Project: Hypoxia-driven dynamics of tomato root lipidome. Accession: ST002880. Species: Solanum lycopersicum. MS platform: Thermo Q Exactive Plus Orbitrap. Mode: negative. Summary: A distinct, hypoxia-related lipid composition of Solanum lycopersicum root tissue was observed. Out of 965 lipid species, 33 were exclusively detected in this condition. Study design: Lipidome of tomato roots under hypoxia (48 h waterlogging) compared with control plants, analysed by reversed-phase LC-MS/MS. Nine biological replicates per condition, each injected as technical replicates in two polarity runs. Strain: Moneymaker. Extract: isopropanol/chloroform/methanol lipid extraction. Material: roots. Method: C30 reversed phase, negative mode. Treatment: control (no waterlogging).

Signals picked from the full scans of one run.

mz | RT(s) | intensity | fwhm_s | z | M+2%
207.066 | 61 | 2.1e5 | 11 | - | -
333.156 | 61 | 2.1e5 | 6 | - | -
122.023 | 61 | 2.1e5 | 8 | - | -
179.071 | 61 | 2.0e5 | 10 | - | -
214.108 | 61 | 1.9e5 | 6 | - | -
387.203 | 61 | 1.9e5 | 8 | - | -
345.228 | 61 | 1.9e5 | 6 | - | -
289.166 | 61 | 1.8e5 | 8 | - | -
273.098 | 61 | 1.8e5 | 6 | - | -
341.161 | 61 | 1.7e5 | 10 | - | -
373.187 | 61 | 1.7e5 | 8 | - | -
169.050 | 61 | 1.4e5 | 16 | - | -
263.129 | 61 | 1.4e5 | 13 | - | -
167.070 | 61 | 1.3e5 | 6 | - | -
233.103 | 61 | 1.3e5 | 13 | - | -
297.171 | 62 | 6.2e5 | 14 | - | -
493.229 | 62 | 6.1e5 | 14 | 1 | -
183.102 | 62 | 5.7e5 | 11 | - | -
235.170 | 62 | 4.7e5 | 13 | - | -
303.145 | 62 | 4.7e5 | 13 | - | -
307.155 | 62 | 4.5e5 | 8 | - | -
346.203 | 62 | 3.0e5 | 13 | - | -
305.118 | 62 | 2.6e5 | 10 | - | -
283.119 | 62 | 2.5e5 | 6 | - | -
228.984 | 62 | 2.5e5 | 8 | - | -
135.044 | 62 | 2.4e5 | 6 | - | -
281.140 | 62 | 2.1e5 | 10 | - | -
357.192 | 62 | 2.0e5 | 10 | - | -
195.102 | 62 | 1.8e5 | 8 | - | -
287.002 | 62 | 1.8e5 | 6 | - | -
163.033 | 62 | 1.6e5 | 11 | - | -
273.044 | 62 | 1.5e5 | 11 | - | -
181.086 | 64 | 5.4e5 | 10 | - | -
315.181 | 64 | 3.8e5 | 13 | - | -
232.043 | 64 | 3.4e5 | 10 | - | -
125.096 | 64 | 3.0e5 | 11 | - | -
363.167 | 64 | 2.5e5 | 8 | - | -
323.187 | 64 | 2.5e5 | 11 | - | -
153.091 | 64 | 1.8e5 | 11 | - | -
269.132 | 64 | 1.4e5 | 6 | - | -
248.166 | 64 | 1.1e5 | 6 | - | -
199.133 | 66 | 4.8e5 | 13 | - | -
185.118 | 66 | 4.4e5 | 11 | - | -
152.034 | 66 | 4.2e5 | 8 | - | -
329.133 | 66 | 3.1e5 | 6 | - | -
150.001 | 66 | 2.6e5 | 10 | - | -
316.026 | 66 | 2.0e5 | 6 | - | -
353.197 | 66 | 9.6e4 | 6 | - | -
209.154 | 67 | 2.5e5 | 10 | - | -
166.050 | 67 | 2.5e5 | 13 | - | -
217.144 | 67 | 2.2e5 | 11 | - | -
392.208 | 67 | 1.5e5 | 8 | - | -
319.176 | 67 | 1.1e5 | 10 | - | -
345.156 | 69 | 5.2e5 | 10 | 1 | -
165.978 | 69 | 3.0e5 | 19 | - | -
311.187 | 69 | 3.0e5 | 13 | - | -
213.149 | 69 | 2.3e5 | 11 | - | -
423.164 | 69 | 2.1e5 | 8 | - | -
268.156 | 69 | 2.0e5 | 8 | - | -
177.091 | 69 | 1.6e5 | 10 | - | -
323.223 | 69 | 1.5e5 | 8 | - | -
277.145 | 69 | 1.5e5 | 8 | - | -
313.202 | 69 | 1.4e5 | 11 | - | -
455.223 | 69 | 1.4e5 | 6 | - | -
194.929 | 69 | 1.3e5 | 6 | - | -
337.202 | 69 | 1.1e5 | 8 | - | -
239.060 | 69 | 9.5e4 | 10 | - | -
340.213 | 69 | 7.9e4 | 8 | - | -
257.176 | 70 | 5.4e5 | 6 | - | -
255.160 | 70 | 5.2e5 | 33 | 1 | -
392.093 | 70 | 5.1e5 | 6 | - | -
325.166 | 70 | 4.5e5 | 6 | - | -
428.070 | 70 | 3.2e5 | 8 | - | -
269.176 | 70 | 2.7e5 | 13 | - | -
287.223 | 70 | 2.6e5 | 8 | - | -
279.160 | 70 | 2.6e5 | 16 | - | -
318.192 | 70 | 2.6e5 | 6 | - | -
281.176 | 70 | 2.4e5 | 11 | - | -
225.149 | 70 | 2.4e5 | 10 | - | -
283.192 | 70 | 2.0e5 | 8 | - | -
296.150 | 70 | 2.0e5 | 10 | - | -
171.946 | 70 | 1.9e5 | 11 | - | -
357.228 | 70 | 1.8e5 | 13 | - | -
355.213 | 70 | 1.7e5 | 11 | - | -
307.192 | 70 | 1.5e5 | 13 | - | -
367.085 | 70 | 1.5e5 | 10 | - | -
297.207 | 70 | 1.5e5 | 11 | - | -
305.177 | 70 | 1.3e5 | 10 | - | -
245.176 | 70 | 9.9e4 | 8 | - | -
299.223 | 70 | 9.6e4 | 10 | - | -
611.344 | 70 | 8.4e4 | 6 | - | -
195.138 | 72 | 6.5e5 | 8 | - | -
201.149 | 72 | 5.4e5 | 10 | - | -
296.032 | 72 | 5.0e5 | 8 | - | -
194.082 | 72 | 5.0e5 | 8 | - | -
249.149 | 72 | 4.3e5 | 10 | - | -
242.082 | 72 | 4.2e5 | 6 | - | -
333.136 | 72 | 3.9e5 | 5 | - | -
271.191 | 72 | 3.1e5 | 10 | - | -
313.238 | 72 | 3.1e5 | 8 | - | -
